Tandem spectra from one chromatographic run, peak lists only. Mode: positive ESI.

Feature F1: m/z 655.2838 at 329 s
Mass: 201.1591, 301.1713, 308.1504, 313.1738, 319.2185, 363.0964, 382.1236, 397.1803, 399.2206, 411.7512, 449.9262, 468.2367, 481.2592, 523.1941, 524.3017, 524.7930, 525.2302, 525.2911, 534.2215, 535.1903, 539.2274, 540.2341, 551.2247, 553.2011, 568.2301, 569.2307, 638.2892, 652.3191
intensity: 2379, 3405, 2540, 2326, 2326, 2326, 2704, 2488, 2919, 3190, 2488, 2488, 3243, 3676, 2433, 2379, 3947, 2379, 2757, 2650, 3461, 3623, 2379, 4433, 5732, 10000, 2650, 2379

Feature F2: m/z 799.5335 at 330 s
Mass: 191.1004, 196.0961, 343.1313, 357.1702, 361.1419, 362.1374, 370.1501, 370.1999, 379.1528, 380.1591, 386.2021, 404.6738, 414.2249, 419.6926, 443.2206, 443.7039, 461.2197, 527.3027, 543.2724, 544.2745, 549.2914, 553.2557, 561.2824, 562.2872, 563.2842, 617.3654, 745.4340, 796.5516
intensity: 943, 1515, 909, 1347, 8032, 993, 993, 892, 3332, 1599, 1313, 943, 1229, 977, 1145, 1010, 1179, 1718, 10000, 2795, 8651, 909, 8670, 2441, 1397, 1381, 1061, 892

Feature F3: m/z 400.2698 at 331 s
Mass: 121.0615, 154.0525, 164.1069, 195.1048, 196.0999, 214.1123, 222.1088, 229.0471, 230.0538, 231.1146, 241.0844, 246.1339, 247.0621, 261.0302, 272.1406, 274.1420, 281.1436, 290.1498, 295.1556, 315.1204, 333.1375, 361.1430, 384.2287, 384.7305, 385.2290, 386.1964, 393.2338, 393.7297
intensity: 3354, 634, 634, 624, 1381, 1769, 1615, 1605, 1104, 1299, 971, 726, 757, 807, 2056, 1074, 2096, 3018, 726, 767, 716, 767, 10000, 3958, 1217, 685, 1155, 1370

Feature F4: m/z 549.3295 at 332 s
Mass: 121.0651, 164.1041, 176.0665, 179.1107, 192.0260, 201.1248, 204.0971, 231.0662, 245.0846, 246.0956, 270.1443, 278.0854, 315.0786, 357.2079, 367.1637, 368.1679, 375.2335, 392.1997, 396.2133, 397.2132, 423.1942, 425.2152, 436.2122, 471.9132, 509.7074, 522.3120, 537.7844, 547.3030
intensity: 2500, 3878, 10000, 2451, 2653, 3061, 3012, 2399, 3317, 5817, 3777, 2500, 3113, 2552, 7195, 3521, 2857, 2807, 3930, 3981, 2857, 3012, 2500, 2552, 2756, 2552, 2653, 4286

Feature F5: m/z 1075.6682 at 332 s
Mass: 374.2313, 414.2265, 465.1989, 505.3215, 527.2971, 549.2910, 550.2886, 566.2536, 568.2543, 573.2783, 706.3411, 731.3275, 790.2169, 798.1197, 821.5049, 822.4146, 872.8776, 888.4314, 889.4517, 891.4130, 893.4535, 894.4484, 894.4860, 895.4656, 1035.4722, 1069.5813, 1069.8440, 1071.5938
intensity: 4258, 1697, 1359, 1697, 1802, 10000, 4935, 1071, 1071, 1045, 1176, 1802, 1097, 1045, 1071, 1280, 1045, 2376, 2141, 1332, 4440, 1723, 2193, 1463, 1202, 1228, 1176, 1228

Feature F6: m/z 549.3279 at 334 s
Mass: 96.9101, 145.0360, 160.0510, 160.0711, 163.0868, 164.1068, 176.0639, 177.0696, 179.1036, 201.1188, 269.0994, 271.9202, 272.0876, 278.0788, 281.0973, 306.2177, 310.0748, 360.1926, 361.2527, 367.1532, 374.2398, 375.2296, 396.2063, 397.2411, 398.2176, 547.2703, 547.3077, 547.3773
intensity: 2849, 2558, 3023, 2558, 2849, 4535, 9186, 3081, 2616, 3663, 2674, 2674, 3372, 4709, 2965, 3372, 2849, 2733, 3140, 10000, 5930, 2733, 9244, 2907, 3663, 3779, 3256, 4012

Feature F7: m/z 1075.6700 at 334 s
Mass: 56.9309, 312.0827, 420.6676, 445.1765, 505.3345, 527.3083, 549.2881, 550.3030, 551.2895, 552.2963, 565.2574, 573.2067, 577.4172, 644.7768, 648.2687, 723.3530, 731.3335, 732.2285, 816.3957, 822.9429, 823.3826, 872.4658, 889.4315, 893.4464, 894.4778, 895.4604, 1048.5654, 1073.5282
intensity: 1320, 1257, 1257, 1414, 1886, 2420, 10000, 2640, 1414, 1257, 1854, 1257, 1634, 1352, 2263, 1414, 1792, 1414, 1383, 1760, 1446, 1666, 1352, 4526, 2923, 1352, 1666, 2074

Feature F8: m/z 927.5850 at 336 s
Mass: 170.0887, 317.1443, 373.6878, 374.2217, 397.1213, 397.2244, 416.1802, 419.1780, 527.3047, 528.1857, 528.3074, 550.2900, 567.3783, 589.2903, 603.9755, 654.3319, 671.3643, 674.3069, 677.8622, 685.8449, 769.6992, 789.9519, 812.4464, 823.6548, 829.4029, 884.3575, 884.5511, 900.4026
intensity: 2210, 2156, 3039, 5248, 2818, 2265, 2210, 2652, 10000, 2983, 4034, 2431, 2652, 4200, 2265, 2487, 2320, 3316, 2320, 2210, 2763, 2763, 2542, 2265, 2265, 2210, 2265, 2431

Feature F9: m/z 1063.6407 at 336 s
Mass: 164.1037, 186.0900, 333.1210, 346.2360, 374.1726, 374.2304, 377.1061, 395.1272, 414.2227, 527.3046, 528.3108, 549.2849, 550.2977, 559.2422, 559.2952, 560.2459, 565.2537, 566.2647, 577.2461, 586.2059, 690.3453, 697.3073, 699.2942, 706.3181, 768.3551, 881.4282, 887.4387, 932.4774
intensity: 2065, 900, 828, 972, 1477, 996, 1272, 1537, 1177, 1512, 1969, 1644, 1141, 10000, 1057, 2354, 1393, 948, 852, 804, 1105, 852, 816, 804, 876, 912, 1008, 876

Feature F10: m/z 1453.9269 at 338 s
Mass: 527.3083, 549.2989, 580.2560, 663.8107, 669.5096, 693.7650, 735.1818, 801.2308, 844.4109, 921.8203, 926.3398, 927.5186, 928.5214, 928.7268, 929.5273, 930.5287, 931.5085, 932.4863, 946.5067, 949.4979, 950.5179, 1372.7596, 1449.8435, 1450.7499
intensity: 307, 307, 255, 267, 296, 267, 244, 261, 220, 215, 203, 10000, 5684, 209, 1636, 707, 215, 226, 348, 331, 690, 232, 220, 215

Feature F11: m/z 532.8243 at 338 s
Mass: 164.1043, 165.1091, 186.0854, 187.0904, 188.0908, 220.0437, 223.1252, 224.1317, 225.1333, 248.1649, 333.0891, 346.2336, 347.2378, 357.6739, 374.2283, 374.2697, 375.2354, 376.2360, 377.2443, 398.2178, 399.2206, 415.2249, 416.2273, 417.2284, 508.2116, 528.3103, 529.3143, 530.3181
intensity: 6362, 1293, 2874, 1956, 2313, 1666, 1632, 2159, 1445, 1361, 1157, 3281, 1293, 1055, 5239, 1224, 2603, 1462, 1361, 3486, 1616, 2688, 2397, 2959, 1224, 1582, 10000, 6104

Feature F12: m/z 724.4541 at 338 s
Mass: 159.1155, 163.1400, 211.1514, 217.1103, 322.6587, 346.2385, 370.6897, 400.7121, 423.6728, 423.7014, 432.6961, 436.2098, 472.2449, 472.3190, 472.7467, 473.2452, 473.7454, 474.2451, 474.7443, 524.8067, 543.2728, 546.2923, 549.2892, 565.2611, 606.2723, 614.2866, 721.4573, 722.4584
intensity: 434, 390, 324, 331, 302, 375, 316, 346, 309, 302, 390, 324, 10000, 390, 6055, 1560, 684, 853, 486, 316, 442, 412, 316, 309, 338, 346, 869, 456

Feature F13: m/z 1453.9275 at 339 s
Mass: 443.1968, 472.2570, 529.2350, 549.2915, 551.2446, 609.3006, 927.5182, 928.5198, 929.5293, 930.5287, 931.5126, 943.4853, 944.4971, 944.6147, 945.5026, 945.5760, 946.5060, 946.5394, 949.4943, 950.4713
intensity: 226, 419, 207, 486, 217, 236, 10000, 6152, 1238, 299, 202, 342, 592, 236, 390, 231, 361, 337, 284, 289

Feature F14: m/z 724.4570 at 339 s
Mass: 196.1726, 217.0928, 224.1629, 320.6745, 374.2259, 400.7126, 401.2172, 401.7205, 410.2098, 411.2384, 414.7345, 423.7253, 471.7078, 472.2438, 472.7484, 473.2493, 473.7486, 474.2330, 474.2590, 476.2337, 476.2641, 481.2416, 524.7923, 605.2658, 654.8122, 717.8875, 721.4762, 722.4789
intensity: 388, 283, 316, 225, 369, 431, 244, 249, 239, 283, 287, 230, 268, 10000, 4387, 1130, 359, 393, 555, 225, 311, 254, 235, 407, 244, 225, 235, 340

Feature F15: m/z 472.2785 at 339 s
Mass: 149.1321, 164.1229, 180.0771, 196.1665, 222.0800, 224.1551, 242.0467, 267.1399, 277.1537, 281.0506, 282.0424, 292.1421, 293.2010, 299.1024, 303.1328, 304.1872, 312.1371, 323.1385, 332.1292, 337.1071, 367.1698, 374.7171, 400.2458, 400.7242, 401.2110, 462.2007, 463.2220, 463.7084
intensity: 1981, 2764, 2258, 3548, 2073, 2073, 2119, 2258, 1751, 1935, 2349, 2165, 2211, 1796, 2396, 2810, 2534, 1981, 1843, 2073, 2258, 2719, 2073, 5944, 3040, 10000, 2764, 2073

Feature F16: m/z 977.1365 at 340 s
Mass: 164.1063, 374.2332, 375.2259, 400.7238, 472.2444, 472.7468, 473.2454, 473.7432, 481.2416, 506.3285, 539.3161, 543.2799, 544.2742, 561.2617, 724.4057, 724.9106, 725.4113, 725.9149, 726.9014, 727.8942, 865.4642, 905.5362, 906.5421, 907.5516, 908.5513, 934.5276, 943.4797, 944.4680
intensity: 629, 2368, 659, 392, 10000, 7686, 2642, 562, 666, 526, 533, 414, 496, 474, 2893, 3508, 1266, 651, 592, 452, 644, 2878, 1998, 503, 1125, 429, 688, 422

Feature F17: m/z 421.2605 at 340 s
Mass: 79.9324, 140.0603, 153.9884, 200.1160, 243.2435, 272.1434, 281.1340, 290.1622, 321.1364, 344.2262, 359.2232, 376.0165, 413.8620
intensity: 4690, 4937, 5801, 7777, 6174, 6174, 5927, 6048, 10000, 5307, 5801, 5554, 5307

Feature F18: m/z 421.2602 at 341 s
Mass: 121.0303, 134.0678, 184.0331, 196.0938, 221.0543, 225.0504, 235.1853, 248.2578, 279.2390, 281.1413, 281.2281, 321.1384, 334.1543, 338.1720
intensity: 4686, 3751, 3852, 3751, 10000, 4895, 3957, 4166, 5311, 6043, 4686, 6456, 4480, 5209

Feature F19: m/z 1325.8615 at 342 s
Mass: 345.2207, 376.2332, 454.8287, 472.2511, 516.3347, 527.2915, 549.2915, 583.2867, 725.3367, 800.4051, 818.3885, 819.5618, 825.8928, 876.9879, 887.4382, 889.4565, 893.4855, 927.5200, 927.6479, 928.5236, 929.2704, 929.5279, 930.5200, 931.5106, 932.6303, 1004.5182, 1074.5571, 1076.5737
intensity: 277, 252, 271, 403, 258, 245, 390, 308, 245, 233, 258, 245, 271, 239, 447, 233, 245, 10000, 252, 6191, 271, 1844, 812, 239, 252, 264, 227, 422

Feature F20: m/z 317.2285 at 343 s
Mass: 94.0630, 97.9870, 121.0192, 121.0630, 133.0969, 136.0313, 158.0457, 162.9721, 179.1455, 207.1768, 211.1028, 220.0427, 224.1136, 231.0583, 256.1180, 272.1442, 275.1398, 276.1381, 278.1058, 280.1374, 283.1383, 288.1319, 289.1342, 292.1467, 293.1513, 294.1461, 303.1457, 315.2216
intensity: 1838, 1729, 1986, 1802, 1729, 2243, 1802, 1876, 1912, 1838, 1949, 1765, 2574, 2022, 2721, 3236, 1838, 1986, 2281, 2317, 10000, 3126, 3126, 8051, 2133, 1949, 1802, 3309

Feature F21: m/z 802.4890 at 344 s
Mass: 156.0702, 249.8438, 307.1034, 373.6549, 374.2399, 376.1851, 379.1573, 400.2303, 414.2233, 443.7044, 458.2392, 460.1826, 524.2840, 527.2990, 528.3094, 540.2769, 543.2740, 549.2856, 550.2996, 551.2540, 554.2399, 556.2203, 572.2977, 587.2735, 681.2474, 704.1854, 782.2930, 790.3464
intensity: 4665, 4380, 4095, 5047, 5332, 5332, 3810, 4095, 4188, 3903, 4477, 4188, 4953, 6761, 5902, 4477, 5808, 6948, 8478, 10000, 4762, 3903, 4380, 4095, 4001, 4762, 4001, 4571

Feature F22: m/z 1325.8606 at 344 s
Mass: 527.3052, 528.3203, 549.2906, 747.2347, 802.4239, 803.3301, 804.4249, 820.4332, 887.5951, 912.1434, 926.4573, 927.5195, 928.5214, 928.8336, 929.5302, 930.5195, 930.5414, 932.8292, 1069.0771, 1070.0339, 1070.5880, 1075.6156, 1076.5870, 1142.6866
intensity: 428, 360, 506, 370, 652, 419, 370, 341, 594, 351, 370, 10000, 6953, 458, 2483, 906, 974, 448, 526, 399, 312, 321, 497, 409

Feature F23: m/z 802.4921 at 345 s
Mass: 131.0750, 170.0843, 201.1228, 213.1146, 226.9444, 269.1741, 307.2607, 309.1335, 319.2191, 332.2143, 390.1964, 437.1346, 472.2421, 473.2597, 480.2563, 516.3104, 525.3011, 543.2686, 550.2888, 571.2844, 577.2700, 679.2546, 680.3292, 691.7191, 736.7232, 744.2459, 745.3893, 750.2360
intensity: 7653, 6169, 5925, 6047, 5554, 7775, 5432, 5432, 6540, 7404, 5554, 5676, 5676, 5554, 5798, 5798, 6047, 10000, 9747, 5554, 6540, 6789, 6418, 6540, 5798, 5925, 6047, 6789

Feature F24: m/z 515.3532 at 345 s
Mass: 103.0350, 196.0631, 211.1116, 334.2089, 337.1479, 373.1706, 374.2556, 400.7086, 403.1706, 432.1016, 435.3305, 437.8965, 440.2570, 441.2974, 446.7957, 448.2484, 448.7289, 472.7482, 477.2037, 482.7982, 495.3929, 496.1665, 512.2683, 512.3088
intensity: 6169, 10000, 7667, 7333, 6667, 6836, 8000, 7836, 6169, 9667, 7169, 5836, 6836, 6333, 8503, 6667, 9333, 7667, 6000, 8169, 7333, 7503, 7836, 5836

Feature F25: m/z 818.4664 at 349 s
Mass: 226.9485, 274.0349, 276.1542, 283.1703, 285.9536, 335.2135, 363.1497, 366.0075, 381.2257, 521.3895, 533.1897, 535.1493, 562.1395, 603.3565, 612.7401, 675.2812, 681.1642, 701.0462, 711.6041, 724.0017, 725.1910, 738.0898, 740.2814, 746.3370, 747.8603, 748.1781, 788.3835, 815.5063
intensity: 8004, 8004, 7640, 8548, 7820, 9277, 8004, 9641, 7820, 8548, 10000, 8184, 8004, 7640, 8184, 8184, 9092, 8004, 9092, 7820, 8004, 8913, 9456, 7820, 8363, 8913, 9092, 9821

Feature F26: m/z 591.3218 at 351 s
Mass: 58.9107, 135.0528, 135.0996, 166.0878, 188.9167, 220.0965, 226.9530, 248.0942, 253.1134, 313.2724, 324.1088, 409.7087, 420.2700, 421.2926, 452.2427, 452.8863, 468.0817, 480.6525, 500.4797, 514.7796, 515.1093, 534.1779, 542.7728, 561.2789, 562.2971, 571.2882, 587.2957, 589.3851
intensity: 3135, 2587, 2338, 3185, 3234, 4181, 2986, 2487, 2837, 2737, 2688, 2637, 3882, 2487, 2338, 2538, 2538, 2289, 2637, 2438, 2587, 2438, 2338, 2837, 2389, 3084, 3334, 10000

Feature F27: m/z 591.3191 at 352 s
Mass: 109.0622, 126.0537, 135.0418, 138.0910, 138.1098, 146.0926, 149.0131, 166.0850, 178.9439, 208.1059, 232.1364, 275.1924, 279.1354, 301.0988, 313.2830, 317.8723, 376.0862, 388.1897, 410.2019, 411.7189, 412.2724, 414.1739, 418.1895, 474.6758, 521.2892, 521.7892, 553.6586, 589.3892
intensity: 1743, 1850, 2669, 1495, 1815, 2029, 1530, 1672, 1886, 1992, 1637, 1637, 1495, 1743, 1565, 1565, 1992, 2029, 1743, 1495, 1779, 1815, 2099, 1672, 1708, 1672, 1601, 10000

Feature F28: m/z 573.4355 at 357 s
Mass: 164.1052, 170.0321, 186.0879, 202.0692, 203.0699, 276.1243, 329.0797, 332.2813, 370.9396, 407.6985, 419.8396, 419.8926, 431.7907, 439.1603, 472.4194, 476.2513, 476.7987, 505.7790, 515.3195, 527.1815, 527.5517, 531.2752, 542.7498, 553.3249, 555.2920, 568.6987, 570.3168, 571.3075
intensity: 5724, 3262, 3335, 4276, 4350, 3335, 3479, 3262, 4059, 3914, 3553, 3479, 4276, 4421, 3841, 3262, 3188, 3262, 5941, 3697, 4132, 5000, 3841, 5870, 5073, 4059, 5870, 10000

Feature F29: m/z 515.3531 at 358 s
Mass: 140.9733, 143.0010, 175.1463, 177.1141, 214.9253, 223.9198, 275.1098, 285.3041, 335.1112, 335.1768, 354.0589, 369.1515, 375.6616, 394.8925, 428.9293, 441.9951, 445.5295, 455.2473, 469.7108, 474.1295, 478.2338, 486.7807, 498.6691, 503.4896, 512.3012, 512.4055, 512.8019, 513.2947
intensity: 3219, 3425, 4180, 3562, 3837, 3837, 3562, 3288, 3700, 3631, 3425, 3358, 3700, 3425, 3288, 3631, 3288, 10000, 4041, 3562, 3562, 3768, 4180, 3358, 5071, 4727, 5412, 4592

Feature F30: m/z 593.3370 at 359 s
Mass: 86.0527, 109.0601, 133.0968, 135.0414, 135.1158, 138.0895, 143.1082, 153.0529, 163.1476, 166.0834, 167.0863, 176.0641, 216.0629, 220.0939, 248.0900, 279.1874, 302.1219, 310.2385, 323.0490, 422.2958, 480.2487, 523.7413, 527.9401, 557.3167, 558.3229, 590.3984, 591.2675, 591.3998
intensity: 3394, 2367, 2411, 3529, 2947, 4197, 2142, 4376, 2232, 10000, 2232, 2142, 2142, 3839, 7456, 2858, 2546, 3573, 2411, 2277, 2858, 2232, 2768, 5894, 2321, 4777, 2232, 3215

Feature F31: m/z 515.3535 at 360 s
Mass: 164.1028, 185.0466, 194.9300, 250.9772, 272.1269, 333.2858, 346.2304, 360.8469, 374.2201, 379.7112, 396.2173, 410.1895, 413.2426, 414.2277, 415.2162, 427.2545, 428.2599, 430.2037, 445.0463, 455.2476, 456.2893, 458.2243, 495.3859, 497.3207, 512.3088, 512.8241, 513.2739, 513.3177
intensity: 10000, 2500, 2500, 2754, 2653, 3673, 3571, 2602, 3876, 2500, 2805, 2602, 2449, 3774, 3723, 7602, 4184, 3367, 2500, 4133, 3571, 2653, 7704, 3469, 4593, 4489, 2500, 5000

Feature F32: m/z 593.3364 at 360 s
Mass: 111.1143, 134.0571, 135.0416, 138.0892, 153.0496, 154.0575, 165.0804, 166.0845, 193.0035, 202.9300, 220.0970, 247.1126, 248.0916, 249.0947, 301.1098, 310.2338, 355.1231, 372.2424, 392.2468, 422.2839, 430.2437, 480.2497, 481.2518, 544.3014, 557.3157, 558.3274, 590.3818, 590.4142
intensity: 1824, 1865, 5333, 2525, 1183, 2105, 2145, 6116, 2505, 1142, 3148, 1865, 10000, 1544, 1222, 1203, 1784, 1684, 1183, 1684, 1282, 1503, 1443, 1243, 3507, 1222, 1203, 1523

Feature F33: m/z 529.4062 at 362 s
Mass: 129.9855, 135.0927, 149.0812, 164.1026, 169.0628, 186.0865, 202.0805, 223.1283, 224.9545, 240.9766, 243.9020, 267.0879, 289.1123, 328.2029, 384.8051, 396.2130, 398.8336, 406.1768, 414.2337, 414.6844, 422.8628, 454.2979, 461.2474, 474.3030, 483.2392, 514.9919, 527.3070, 527.8304
intensity: 2655, 2347, 2841, 2470, 2470, 3024, 2901, 4384, 2531, 2655, 2778, 2470, 2470, 2594, 3643, 4693, 3333, 3580, 2717, 3273, 2531, 2531, 2408, 3643, 2778, 3087, 10000, 2470

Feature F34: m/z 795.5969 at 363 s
Mass: 133.0762, 226.9511, 251.1068, 285.0858, 291.2211, 306.1309, 390.1922, 618.3147, 631.7893, 631.9094, 650.4297, 655.2761, 686.7542, 687.1924, 694.4218, 704.7819, 705.2153, 705.6910, 706.4631, 707.4898, 721.6898, 732.1644, 754.2745, 791.4371, 792.4517, 793.3087, 793.4612, 793.5314
intensity: 1464, 1524, 1342, 1372, 1524, 1616, 1646, 1494, 1585, 1402, 1891, 1464, 1524, 1433, 1494, 1829, 1524, 1524, 1372, 1372, 1464, 1372, 1494, 1616, 8690, 1859, 8963, 10000

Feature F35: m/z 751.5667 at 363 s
Mass: 247.2018, 309.1876, 321.0633, 335.1842, 349.1366, 371.1658, 379.2773, 413.8987, 414.8305, 430.7864, 437.1950, 438.8251, 455.2267, 456.2514, 497.3014, 524.4295, 543.1254, 558.1401, 593.1916, 608.0783, 612.3064, 667.3344, 732.2883, 748.5557, 749.4993
intensity: 2690, 2965, 2414, 2552, 2484, 2965, 2552, 3379, 2965, 2552, 3103, 2828, 2690, 2759, 2965, 2897, 2759, 2414, 3450, 2484, 2965, 2414, 2552, 2552, 10000

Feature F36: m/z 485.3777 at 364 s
Mass: 165.0934, 173.0874, 175.1279, 198.1081, 215.1472, 230.1334, 232.1213, 239.2311, 249.9915, 278.1620, 302.1047, 319.2186, 365.1463, 387.0378, 393.9914, 401.1425, 403.9737, 407.3008, 418.0350, 425.1834, 447.7254, 452.7213, 459.5393, 482.2466, 483.2699
intensity: 5406, 6217, 5000, 5134, 8516, 5945, 6350, 6622, 5272, 4728, 5134, 5945, 10000, 5539, 5000, 5000, 6083, 5539, 5134, 6217, 6350, 5134, 8244, 5945, 6217

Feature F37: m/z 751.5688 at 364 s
Mass: 158.9676, 164.1102, 175.0962, 177.1098, 282.9021, 291.2311, 295.1810, 304.2358, 308.0070, 309.1993, 366.9292, 374.2202, 374.8634, 391.2503, 425.2808, 428.2658, 461.9057, 480.2553, 497.6517, 595.6708, 623.8846, 638.4248, 651.0588, 671.7991, 685.0128, 715.0000, 749.1446, 749.5010
intensity: 1138, 1138, 1094, 1094, 1004, 1094, 938, 1094, 1027, 982, 1004, 982, 960, 1183, 1071, 938, 1250, 1071, 960, 960, 1227, 960, 1049, 1094, 1071, 1004, 1027, 10000

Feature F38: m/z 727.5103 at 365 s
Mass: 135.0027, 158.9651, 221.1348, 225.0231, 225.0499, 262.9115, 271.2609, 371.2461, 379.9207, 444.7820, 452.7760, 491.3934, 528.9328, 549.1017, 549.2930, 551.3193, 565.2151, 572.1685, 597.8442, 598.8032, 601.3287, 642.5652, 661.1683, 663.2938, 669.8248, 724.3866, 725.3297, 725.3868
intensity: 8003, 6668, 6335, 9502, 6668, 8332, 6668, 6668, 6668, 5834, 6335, 7169, 6335, 6167, 9670, 6836, 7169, 8668, 6167, 8500, 6500, 6500, 10000, 8500, 8171, 7835, 6002, 6167

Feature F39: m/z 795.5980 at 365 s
Mass: 111.1170, 134.0993, 135.0973, 180.8016, 182.0778, 193.0810, 219.1151, 253.9880, 262.1472, 324.8903, 335.2569, 371.1640, 396.2065, 482.5305, 513.8361, 664.2014, 679.8655, 680.8674, 727.4807, 728.4742, 737.4296, 747.4187, 749.4606, 774.9833, 780.3671, 792.4431, 792.8842, 793.5312
intensity: 3480, 2888, 2740, 4370, 3407, 2888, 2888, 2740, 4147, 3036, 2592, 3259, 3926, 2740, 3630, 2592, 3480, 3703, 3036, 4295, 3259, 2667, 3036, 3407, 2740, 2888, 3111, 10000

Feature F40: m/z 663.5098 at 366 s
Mass: 247.1985, 271.0905, 291.2210, 293.1227, 335.1205, 339.2006, 349.2071, 351.1052, 374.2202, 378.8857, 405.0703, 410.1453, 423.3539, 439.2086, 493.7877, 494.7877, 509.1728, 516.8362, 522.8671, 539.7583, 550.2684, 559.7915, 563.7493, 583.8774, 589.2811, 624.7400, 661.1888, 661.4441
intensity: 902, 672, 672, 710, 1133, 863, 691, 845, 691, 1075, 672, 863, 729, 806, 806, 768, 998, 806, 729, 863, 748, 710, 729, 1056, 787, 902, 729, 10000

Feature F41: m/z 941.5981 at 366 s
Mass: 108.9458, 208.0915, 273.1590, 291.1191, 298.1085, 352.1963, 355.8888, 361.2328, 498.8913, 514.0844, 561.1438, 589.2859, 618.3837, 643.0901, 660.5851, 673.3425, 700.3713, 708.2944, 778.7501, 798.0410, 800.5449, 844.4064, 854.2728, 859.3005, 866.4389, 873.3893, 878.9093, 905.2309
intensity: 6664, 7164, 6664, 6664, 6001, 6998, 7164, 7164, 7164, 7164, 7331, 9162, 6831, 9333, 7498, 6330, 7832, 6998, 8165, 6497, 7164, 6998, 6168, 10000, 8828, 6330, 6998, 7665

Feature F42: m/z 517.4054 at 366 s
Mass: 149.0811, 152.0852, 164.1031, 165.0652, 186.9168, 187.1019, 273.1261, 289.8335, 294.2414, 313.2724, 342.8466, 346.2313, 347.2275, 362.2284, 374.2304, 375.2489, 427.2536, 439.8762, 446.0884, 452.4627, 455.2596, 479.7559, 482.7448, 513.3174, 514.2559, 514.3010, 515.1138, 515.3261
intensity: 4314, 4738, 5158, 5158, 4842, 3894, 4422, 4422, 3894, 3894, 4314, 4210, 4422, 4526, 5894, 4210, 6525, 4314, 4946, 4946, 10000, 4842, 4104, 5262, 5790, 4210, 4000, 7577

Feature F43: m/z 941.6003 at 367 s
Mass: 216.9259, 269.9549, 285.2439, 300.8366, 301.1647, 357.9120, 365.2274, 370.2003, 430.1631, 443.2140, 457.2215, 596.4539, 621.3277, 749.8920, 786.4177, 798.2048, 808.7206, 825.7726, 836.3988, 843.4879, 863.7528, 871.3914, 874.1608, 892.6586, 899.8683, 913.5385, 935.4326, 938.4482
intensity: 5367, 5122, 5245, 5122, 6466, 6099, 5367, 6099, 5367, 5122, 5245, 7194, 5245, 5245, 6099, 6830, 5854, 5854, 5122, 5245, 6707, 5612, 5245, 5122, 5731, 7075, 6949, 10000

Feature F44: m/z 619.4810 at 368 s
Mass: 132.0908, 157.0963, 164.1257, 165.1037, 190.1224, 227.0701, 262.9118, 280.1574, 300.3259, 319.0161, 350.9017, 363.1536, 413.2270, 454.2939, 478.7436, 489.8290, 492.2900, 495.5323, 524.5209, 529.7989, 547.3455, 587.3121, 587.4568, 597.1978, 615.4924, 616.3054, 617.1871, 617.4212
intensity: 778, 817, 1149, 798, 895, 856, 720, 837, 759, 778, 876, 720, 739, 720, 778, 915, 778, 915, 1012, 876, 720, 1031, 720, 778, 720, 798, 759, 10000

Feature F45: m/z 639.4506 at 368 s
Mass: 111.1108, 133.0854, 177.1143, 225.1069, 228.1270, 243.1134, 269.2719, 285.2573, 301.1370, 311.8828, 333.1324, 361.2143, 371.1622, 375.2299, 379.1379, 381.1908, 459.2836, 460.8076, 462.2870, 480.2166, 500.2219, 507.8628, 537.7816, 543.9377, 557.3038, 566.9537, 599.0142, 636.4161
intensity: 5698, 5465, 4419, 6163, 6279, 5349, 5233, 4884, 5233, 4651, 4419, 4651, 4419, 4651, 4535, 5581, 10000, 4535, 4884, 6744, 6395, 5116, 5116, 5698, 5465, 5233, 5465, 7093

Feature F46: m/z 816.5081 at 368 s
Mass: 133.0877, 223.1344, 279.9742, 287.1833, 366.1942, 375.2262, 385.1647, 393.1190, 401.2224, 406.2021, 449.2281, 451.0968, 468.8661, 526.2545, 547.4107, 565.4998, 579.2798, 605.0542, 610.2941, 616.6483, 655.3752, 713.4092, 714.4107, 759.4667, 760.4303, 773.5665, 787.8416, 797.5527
intensity: 7359, 6111, 5970, 6526, 5556, 5556, 6389, 5970, 6389, 6804, 5833, 7359, 5833, 5833, 6111, 5556, 6248, 6248, 5970, 7500, 5692, 10000, 6526, 6111, 8056, 5970, 6389, 6111

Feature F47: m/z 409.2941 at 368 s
Mass: 105.0672, 125.1282, 151.1173, 193.2030, 209.0460, 214.9080, 240.1526, 279.0558, 283.1736, 295.2087, 313.1424, 315.0966, 318.1884, 322.2414, 335.1256, 370.1582, 370.2731, 371.2043, 383.1674, 389.0257, 397.8448, 398.7704, 407.1523, 407.3298, 407.7108
intensity: 5000, 6588, 4756, 5856, 4392, 4636, 6708, 5000, 4270, 4756, 5732, 6100, 6220, 4756, 10000, 5732, 4636, 5976, 4880, 5244, 5124, 6100, 5368, 4026, 4880

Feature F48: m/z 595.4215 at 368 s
Mass: 134.0861, 147.1169, 159.1159, 170.0919, 183.1349, 192.9983, 194.9303, 208.0515, 221.1410, 243.1205, 261.0852, 284.1324, 285.1094, 285.1733, 301.1474, 326.2589, 376.2524, 395.9218, 415.2686, 425.7000, 432.9705, 457.1066, 509.3024, 515.8463, 552.7602, 564.8184, 593.2869, 593.3896
intensity: 6773, 5847, 5693, 5693, 7386, 5693, 6000, 6153, 10000, 5847, 6460, 5540, 5847, 5540, 5693, 8307, 5847, 6307, 7233, 8773, 5540, 7540, 6460, 5693, 8000, 6773, 6773, 5693

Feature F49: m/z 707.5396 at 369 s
Mass: 121.0645, 133.0840, 177.1075, 179.1464, 188.1162, 221.1351, 226.9460, 273.2204, 291.2275, 295.0309, 301.1992, 317.1313, 335.1351, 365.1818, 379.2426, 385.2780, 517.2486, 525.1091, 589.6827, 639.4063, 640.4309, 667.3297, 684.2585, 693.4777, 703.5319, 704.5437, 705.4764, 705.9568
intensity: 652, 844, 443, 582, 443, 452, 730, 426, 643, 417, 496, 487, 478, 504, 452, 426, 426, 435, 548, 574, 496, 417, 417, 513, 696, 513, 10000, 461

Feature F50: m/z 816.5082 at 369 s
Mass: 135.1113, 242.1028, 259.1240, 309.1787, 315.1814, 376.1794, 390.2034, 391.2035, 392.8705, 404.8745, 408.2033, 444.2328, 457.2130, 534.7443, 583.2819, 612.7402, 655.3732, 681.8346, 688.8007, 694.3445, 695.3557, 713.4421, 729.4208, 752.5139, 759.4272, 780.2513, 812.5740, 813.0053
intensity: 4630, 4842, 4737, 4420, 4420, 4525, 5580, 5682, 4420, 4525, 6944, 5365, 5365, 4946, 5365, 5051, 4525, 5051, 5473, 5156, 7997, 7052, 5051, 10000, 5051, 6106, 4630, 5156

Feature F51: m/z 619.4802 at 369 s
Mass: 164.1078, 177.1196, 199.0871, 221.1470, 248.0977, 257.1350, 265.1660, 276.1509, 303.0639, 307.1941, 317.2483, 335.1212, 336.1398, 337.1330, 340.1804, 349.1963, 367.2080, 403.1623, 422.1022, 453.1536, 482.0328, 492.7759, 515.2634, 560.7013, 603.3517, 617.0735, 617.2910, 617.4210
intensity: 553, 613, 643, 673, 598, 807, 568, 568, 553, 658, 807, 553, 688, 673, 568, 568, 628, 643, 598, 673, 583, 538, 628, 583, 1076, 538, 763, 10000

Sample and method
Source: Cyanobacteria
Mass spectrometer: maXis
Preparation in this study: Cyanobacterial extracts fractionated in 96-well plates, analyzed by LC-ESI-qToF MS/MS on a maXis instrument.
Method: LC-ESI-qToF MS/MS, maXis
Title: Cyanobacteria
